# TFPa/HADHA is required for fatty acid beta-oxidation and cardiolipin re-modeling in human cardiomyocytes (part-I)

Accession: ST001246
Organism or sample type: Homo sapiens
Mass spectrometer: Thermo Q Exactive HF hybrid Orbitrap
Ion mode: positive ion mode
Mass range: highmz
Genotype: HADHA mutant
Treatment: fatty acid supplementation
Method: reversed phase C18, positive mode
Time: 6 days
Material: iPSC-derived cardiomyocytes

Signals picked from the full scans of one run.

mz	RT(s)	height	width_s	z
1744.556	666	4.3e6	4	1
1713.585	666	7.8e5	4	1
1739.602	667	1.8e6	4	1
1770.571	667	5.1e6	5	1
1765.617	667	2.1e6	4	1
1791.632	667	1.5e6	4	1
1818.650	667	6.6e5	4	-
1794.645	667	4.9e5	4	-
1800.599	667	4.7e5	5	1
1796.586	668	3.6e6	5	1
1822.601	668	1.3e6	5	1
1793.638	668	1.2e6	4	-
1817.647	668	5.4e5	4	-
1819.653	668	4.4e5	4	1
1432.286	673	1.5e6	4	1
1380.255	673	5.1e5	3	1
1427.331	673	6.7e5	3	1
1826.638	688	3.7e5	4	1
1800.623	688	4.3e5	3	1
1494.269	694	4.1e5	2	1
1453.292	694	3.8e5	2	-
1432.092	696	3.8e5	5	1
1436.311	696	3.6e7	6	1
1431.362	696	1.7e8	5	1
1414.334	696	9.7e6	5	1
1431.150	696	8.7e5	5	1
1431.574	696	8.5e5	3	1
1432.193	696	4.9e5	4	1
1418.348	697	6.3e5	5	1
1441.325	699	5.0e5	6	1
1281.056	723	1.4e6	2	1
1286.009	723	4.9e5	2	1
1263.191	729	4.1e6	2	1
1331.252	733	1.6e7	2	1
1336.199	733	8.6e5	2	1
1394.164	733	3.9e5	2	1
1399.315	736	9.5e6	1	1
1404.261	736	6.2e5	2	1
1467.378	739	1.5e6	2	1
